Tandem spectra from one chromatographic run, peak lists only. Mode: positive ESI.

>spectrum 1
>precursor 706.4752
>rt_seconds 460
135.005;0.10
162.912;0.12
184.075;1.00
185.080;0.10
209.022;0.11
258.888;0.10
262.866;0.10
269.025;0.10
286.091;0.10
311.930;0.09
315.186;0.10
319.883;0.11
385.222;0.09
390.810;0.11
395.824;0.10
422.798;0.10
428.996;0.11
432.854;0.09
447.122;0.10
462.827;0.11
470.854;0.11
510.843;0.10
516.849;0.09
526.833;0.09
552.779;0.11
560.828;0.10
624.290;0.10
672.948;0.10

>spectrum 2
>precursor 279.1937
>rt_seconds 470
87.042;0.09
118.077;0.10
119.081;0.07
121.025;0.12
122.045;0.08
122.063;0.08
134.045;0.06
142.997;0.08
147.134;0.07
149.024;1.00
150.027;0.13
151.034;0.09
178.122;0.06
184.865;0.09
188.878;0.10
190.011;0.07
192.096;0.08
193.084;0.08
193.106;0.06
195.873;0.07
206.110;0.09
217.041;0.06
218.138;0.07
220.057;0.07
223.173;0.09
245.193;0.08
250.148;0.06
272.049;0.08

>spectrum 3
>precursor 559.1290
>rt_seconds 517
61.066;0.06
152.042;0.06
172.100;0.06
184.892;0.06
197.076;0.06
197.101;0.09
221.045;0.07
225.106;0.06
226.054;0.06
258.980;0.07
265.104;0.06
290.211;0.06
300.070;0.06
300.108;0.06
300.238;0.06
301.062;0.07
301.176;0.06
301.212;1.00
302.215;0.23
304.906;0.06
311.295;0.07
313.262;0.07
395.212;0.06
429.824;0.09
432.193;0.06
440.164;0.07
457.029;0.07
511.270;0.07

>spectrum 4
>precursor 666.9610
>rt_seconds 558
87.044;1.00
115.078;0.44
133.093;0.42
145.086;0.72
200.124;0.46
206.915;0.44
228.898;0.44
245.118;0.43
261.260;0.50
262.183;0.45
282.826;0.50
284.819;0.45
286.828;0.46
291.212;0.44
293.268;0.61
301.164;0.73
302.832;0.46
326.861;0.45
329.202;0.56
329.260;0.43
341.198;0.53
381.165;0.43
429.777;0.55
528.413;0.51
534.338;0.46
543.349;0.47
594.903;0.53
646.431;0.43

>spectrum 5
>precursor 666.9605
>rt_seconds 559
55.907;0.77
87.047;1.00
145.094;0.56
172.104;0.46
176.143;0.96
184.082;0.66
184.892;0.95
200.876;0.55
200.943;0.48
226.804;0.66
226.954;0.68
229.148;0.55
243.162;0.52
246.119;0.46
284.821;0.76
301.150;0.46
319.199;0.48
341.200;0.84
417.256;0.72
418.255;0.55
419.793;0.50
430.173;0.48
467.219;0.59
467.318;0.54
475.295;0.68
623.461;0.67
664.431;0.51
665.448;0.90

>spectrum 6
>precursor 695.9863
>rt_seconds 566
80.948;0.43
87.047;0.85
107.895;0.51
117.095;0.56
139.076;0.45
145.090;0.51
200.133;0.43
203.134;1.00
215.160;0.40
255.056;0.59
307.023;0.41
310.978;0.40
312.937;0.37
342.202;0.50
344.806;0.48
352.145;0.37
393.726;0.46
395.001;0.41
399.243;0.45
399.339;0.37
457.286;0.39
457.837;0.39
460.077;0.37
474.285;0.43
475.303;0.59
592.387;0.45
675.452;0.79
676.457;0.39

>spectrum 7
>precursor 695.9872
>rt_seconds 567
87.046;1.00
88.053;0.46
97.068;0.30
157.126;0.28
158.130;0.28
169.998;0.30
175.034;0.36
175.138;0.42
186.121;0.34
203.132;0.84
204.133;0.30
216.933;0.41
218.926;0.30
245.120;0.29
253.120;0.32
261.172;0.59
272.887;0.31
284.822;0.34
350.812;0.34
362.831;0.29
410.789;0.31
467.805;0.30
475.310;0.49
507.761;0.29
533.335;0.76
555.358;0.29
649.421;0.30
651.511;0.30

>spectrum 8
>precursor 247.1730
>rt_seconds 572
83.059;0.07
87.044;0.06
101.065;0.08
107.063;0.15
107.091;0.08
110.049;0.09
116.978;0.05
124.052;0.05
124.090;1.00
125.093;0.13
130.088;0.06
144.102;0.07
148.092;0.33
153.983;0.05
160.980;0.05
162.910;0.06
163.136;0.07
165.119;0.11
168.086;0.08
178.059;0.05
179.151;0.06
189.117;0.07
189.177;0.04
217.089;0.05
228.127;0.07

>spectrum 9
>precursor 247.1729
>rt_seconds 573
71.052;0.12
87.044;0.11
102.063;0.10
107.063;0.26
107.089;0.10
110.133;0.08
123.080;0.07
123.853;0.07
124.091;1.00
125.094;0.08
126.068;0.10
130.098;0.10
131.006;0.06
146.090;0.07
148.092;0.28
149.092;0.10
150.110;0.08
153.983;0.08
161.094;0.08
165.121;0.07
166.097;0.12
184.061;0.10
189.119;0.09
190.116;0.08
190.143;0.07
199.097;0.06
206.123;0.07
228.203;0.09

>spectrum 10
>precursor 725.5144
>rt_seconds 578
87.047;1.00
88.050;0.38
121.104;0.20
157.132;0.20
175.137;0.20
184.897;0.19
200.133;0.36
203.131;0.59
205.140;0.20
226.072;0.19
233.012;0.20
253.159;0.24
261.174;0.30
284.817;0.39
287.195;0.21
291.224;0.30
295.194;0.19
320.218;0.27
341.205;0.32
345.735;0.21
352.816;0.20
357.217;0.20
363.314;0.20
389.061;0.20
413.124;0.20
416.736;0.19
469.318;0.25
704.490;0.42

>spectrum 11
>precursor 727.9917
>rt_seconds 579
87.047;0.52
117.099;0.22
158.091;0.16
158.977;0.28
159.966;0.16
203.141;0.26
226.960;0.16
255.168;0.24
279.274;0.19
318.039;0.16
323.940;0.16
331.196;0.16
357.992;0.16
364.266;0.19
371.255;0.22
399.245;0.28
429.898;0.20
434.792;0.17
478.320;0.18
515.336;0.26
561.371;0.19
586.774;0.17
591.391;0.21
652.452;0.17
704.484;0.36
705.471;0.26
725.951;0.16
727.996;1.00

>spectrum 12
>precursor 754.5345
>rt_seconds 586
82.065;0.23
87.047;1.00
101.097;0.18
145.091;0.23
164.019;0.18
175.141;0.27
184.078;0.21
197.159;0.20
200.123;0.22
201.126;0.25
203.136;0.18
229.154;0.41
242.852;0.24
255.163;0.19
261.179;0.39
280.172;0.20
284.965;0.17
324.852;0.18
399.244;0.23
448.152;0.23
475.293;0.22
649.292;0.18
649.429;0.24
707.475;0.19
733.513;0.26
734.017;0.17
734.510;0.28
751.495;0.21

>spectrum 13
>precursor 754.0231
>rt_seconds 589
87.046;1.00
117.094;0.50
145.085;0.21
157.128;0.31
159.120;0.17
175.135;0.35
177.123;0.19
203.131;0.62
218.123;0.18
226.957;0.23
234.182;0.17
235.172;0.17
243.950;0.17
258.168;0.18
291.245;0.17
319.923;0.20
377.259;0.22
417.248;0.31
430.287;0.18
446.767;0.17
475.282;0.22
527.010;0.18
591.371;0.20
625.362;0.17
651.432;0.18
674.489;0.20
733.492;0.28
733.999;0.23

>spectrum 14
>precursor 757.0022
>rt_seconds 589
87.046;0.28
117.091;0.11
140.073;0.11
145.088;0.17
153.056;0.12
186.118;0.12
188.116;0.09
200.126;0.15
203.135;0.13
216.927;0.09
229.145;0.10
247.971;0.10
254.114;0.10
255.162;0.10
319.223;0.10
355.812;0.11
403.272;0.14
403.751;0.11
414.441;0.10
418.868;0.12
509.336;0.10
579.852;0.09
591.373;0.11
592.395;0.11
691.408;0.12
733.489;0.15
733.991;0.18
757.004;1.00

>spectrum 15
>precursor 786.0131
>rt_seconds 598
87.045;0.47
90.980;0.12
99.080;0.11
107.963;0.12
145.087;0.26
146.977;0.19
203.133;0.22
204.131;0.12
226.950;0.20
228.955;0.12
234.173;0.19
243.941;0.31
261.171;0.19
284.810;0.12
287.188;0.12
358.057;0.13
447.715;0.12
457.280;0.18
480.300;0.12
531.326;0.12
592.370;0.12
614.534;0.14
708.459;0.12
762.508;0.14
763.019;0.14
763.493;0.12
765.501;0.12
786.011;1.00

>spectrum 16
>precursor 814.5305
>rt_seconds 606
87.047;0.16
117.092;0.10
118.096;0.06
145.088;0.07
200.122;0.13
203.127;0.10
203.161;0.06
216.914;0.06
221.010;0.07
231.192;0.06
258.173;0.08
261.173;0.19
279.170;0.08
299.168;0.06
306.672;0.06
341.197;0.08
342.197;0.07
475.287;0.07
490.917;0.07
515.317;0.06
533.330;0.08
739.500;0.07
747.468;0.07
765.491;0.08
791.529;0.12
792.022;0.06
792.544;0.11
814.532;1.00

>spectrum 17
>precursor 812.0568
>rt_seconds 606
87.045;1.00
108.083;0.17
110.018;0.23
115.078;0.18
117.092;0.41
157.125;0.19
158.082;0.19
200.124;0.16
203.127;0.64
204.131;0.36
215.163;0.28
226.952;0.20
233.183;0.17
255.168;0.21
261.172;0.38
399.233;0.27
417.244;0.37
457.276;0.24
515.337;0.22
533.323;0.25
534.334;0.16
573.358;0.19
647.397;0.18
687.177;0.18
707.460;0.18
745.621;0.22
765.543;0.19
792.018;0.23

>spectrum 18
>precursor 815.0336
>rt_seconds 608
87.044;0.18
163.000;0.08
184.891;0.07
200.119;0.21
203.131;0.16
221.000;0.08
229.147;0.12
231.020;0.07
261.172;0.08
319.204;0.07
331.150;0.08
341.190;0.09
371.249;0.10
417.243;0.09
418.317;0.07
463.190;0.07
474.289;0.09
474.830;0.07
475.306;0.09
476.291;0.08
493.095;0.07
589.312;0.07
591.375;0.08
592.381;0.08
607.375;0.07
791.527;0.09
807.551;0.07
815.032;1.00

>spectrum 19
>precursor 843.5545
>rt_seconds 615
87.046;0.18
200.121;0.06
202.909;0.06
203.129;0.16
204.129;0.07
216.921;0.08
233.171;0.08
235.160;0.08
255.152;0.05
258.165;0.05
261.169;0.05
320.217;0.05
341.192;0.14
349.258;0.08
359.203;0.07
410.851;0.05
417.248;0.05
429.282;0.05
431.247;0.05
441.178;0.05
457.286;0.05
528.913;0.05
649.410;0.08
743.946;0.06
823.540;0.06
827.891;0.05
841.072;0.06
843.553;1.00

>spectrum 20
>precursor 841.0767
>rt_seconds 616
83.912;0.15
87.044;1.00
116.085;0.21
157.124;0.15
175.131;0.22
200.122;0.27
203.128;0.79
229.141;0.17
233.175;0.14
255.153;0.15
261.169;0.28
301.159;0.15
319.210;0.19
341.197;0.24
345.228;0.17
417.243;0.22
475.288;0.14
515.305;0.18
533.328;0.20
589.361;0.14
591.364;0.20
765.490;0.16
820.565;0.21
821.040;0.15
822.187;0.14
823.551;0.21
837.056;0.14
839.549;0.17

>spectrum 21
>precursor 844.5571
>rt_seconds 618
87.044;0.38
88.049;0.25
115.074;0.18
146.091;0.19
157.121;0.22
177.128;0.19
200.123;0.22
201.123;0.24
203.130;0.28
216.172;0.19
229.143;0.21
261.941;0.19
338.948;0.21
341.193;0.30
359.198;0.33
403.294;0.20
417.245;0.38
515.315;0.25
591.368;0.22
649.414;0.22
766.486;0.26
817.200;0.22
820.536;0.27
821.054;0.22
821.524;0.22
821.576;0.25
841.588;0.44
844.556;1.00

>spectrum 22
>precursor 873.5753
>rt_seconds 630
87.045;0.19
97.064;0.21
107.969;0.22
117.089;0.20
143.061;0.19
145.084;0.26
197.114;0.19
203.131;0.21
214.148;0.18
230.981;0.26
249.152;0.21
258.162;0.23
342.191;0.23
345.161;0.23
411.168;0.20
419.253;0.21
446.294;0.20
475.285;0.35
554.359;0.25
765.489;0.30
767.513;0.19
792.533;0.19
849.561;0.24
850.074;0.21
851.070;0.18
871.447;0.23
871.869;0.27
873.583;1.00

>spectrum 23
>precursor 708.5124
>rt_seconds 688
162.907;0.08
243.094;0.07
247.208;0.09
298.966;0.09
326.178;0.08
343.222;0.08
380.932;0.09
383.134;0.13
439.207;0.13
440.219;0.08
495.266;0.92
495.343;0.08
496.272;0.20
497.271;0.14
551.329;1.00
551.409;0.09
551.441;0.11
551.547;0.09
552.330;0.30
553.332;0.10
595.424;0.08
607.391;0.77
608.397;0.29
609.390;0.12
663.456;0.78
664.459;0.44
665.449;0.11
708.516;0.08

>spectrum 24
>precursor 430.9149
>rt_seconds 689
81.941;0.14
90.976;0.39
91.980;0.17
109.997;0.19
147.009;0.15
148.117;0.12
158.966;1.00
172.093;0.15
184.117;0.15
184.973;0.13
202.103;0.15
202.971;0.18
207.101;0.17
211.085;0.15
226.957;0.46
227.035;0.22
229.034;0.17
251.055;0.16
291.120;0.15
295.167;0.14
306.008;0.13
312.289;0.14
364.276;0.18
365.107;0.17
428.244;0.16
428.388;0.12
429.233;0.17
429.317;0.21

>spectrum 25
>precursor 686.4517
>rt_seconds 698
87.048;0.28
90.976;0.30
107.964;0.34
145.090;0.27
158.962;0.50
189.056;0.29
203.133;0.59
204.865;0.27
216.925;0.36
218.958;0.27
227.953;0.31
235.161;0.26
243.010;0.28
283.302;0.26
284.957;0.31
317.036;0.27
326.301;0.28
417.249;0.45
443.291;0.29
450.995;0.28
452.288;0.28
509.318;0.29
539.874;0.27
641.541;0.29
651.422;0.27
684.739;0.32
684.944;0.30
686.446;1.00

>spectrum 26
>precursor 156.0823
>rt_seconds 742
68.056;0.10
86.065;0.07
104.054;0.11
127.048;0.05
127.988;0.11
128.065;0.11
129.067;0.08
129.080;0.17
130.072;0.08
143.068;0.09
146.068;0.05
153.143;0.09
154.068;0.29
156.084;1.00

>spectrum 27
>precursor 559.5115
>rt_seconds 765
89.060;0.04
90.978;0.04
141.089;0.03
148.983;0.05
158.964;0.05
162.029;0.03
162.998;0.04
181.943;0.03
182.971;0.04
184.990;0.03
189.011;0.03
190.018;0.03
197.139;0.04
212.922;0.03
216.923;0.06
216.967;0.04
217.049;0.04
221.004;0.04
252.874;0.04
284.955;0.03
291.047;0.03
327.193;0.03
493.155;0.03
526.321;0.03
553.814;0.03
554.104;0.03
557.427;0.03
559.515;1.00

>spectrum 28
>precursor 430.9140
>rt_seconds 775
90.976;0.55
119.095;0.18
120.094;0.13
137.050;0.15
138.170;0.14
158.966;1.00
161.042;0.17
163.000;0.24
182.973;0.20
184.977;0.14
191.927;0.18
201.044;0.14
213.015;0.12
221.121;0.12
226.951;0.94
241.079;0.14
244.085;0.15
295.172;0.13
326.170;0.14
331.197;0.12
345.197;0.20
365.030;0.16
365.101;0.37
385.190;0.12
387.390;0.19
428.317;0.12
428.353;0.12
429.274;0.28

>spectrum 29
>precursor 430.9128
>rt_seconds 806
90.978;0.47
123.119;0.10
135.003;0.09
158.964;1.00
161.021;0.11
163.013;0.08
164.914;0.10
172.093;0.13
177.011;0.10
180.039;0.12
184.976;0.14
186.112;0.11
188.091;0.14
191.036;0.13
209.076;0.11
211.061;0.09
226.950;0.37
227.984;0.09
229.027;0.09
251.082;0.09
343.221;0.10
350.335;0.09
364.188;0.11
365.102;0.16
370.263;0.12
384.262;0.09
429.277;0.21
429.309;0.17

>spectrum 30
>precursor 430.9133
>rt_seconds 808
86.115;0.16
90.976;0.39
91.980;0.17
92.981;0.12
107.969;0.16
139.080;0.12
156.951;0.11
158.088;0.16
158.965;1.00
161.023;0.17
162.995;0.18
173.069;0.11
192.945;0.14
197.078;0.12
215.094;0.11
226.949;0.39
227.025;0.31
229.012;0.13
236.148;0.13
237.108;0.15
297.149;0.13
311.294;0.13
365.106;0.19
365.141;0.20
387.248;0.21
428.305;0.15
429.286;0.30
429.320;0.24

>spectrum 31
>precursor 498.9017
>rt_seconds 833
85.054;0.12
90.977;0.44
137.093;0.13
148.982;0.16
158.965;1.00
162.015;0.12
162.998;0.20
172.100;0.24
181.130;0.12
184.997;0.12
189.086;0.12
201.053;0.13
213.013;0.13
226.953;0.37
227.185;0.12
229.088;0.12
231.108;0.12
254.100;0.12
259.102;0.12
297.137;0.12
365.112;0.28
365.171;0.12
367.177;0.13
422.039;0.16
422.237;0.13
429.252;0.13
444.177;0.12
496.329;0.25

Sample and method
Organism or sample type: Homo sapiens
Acquired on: maXis
This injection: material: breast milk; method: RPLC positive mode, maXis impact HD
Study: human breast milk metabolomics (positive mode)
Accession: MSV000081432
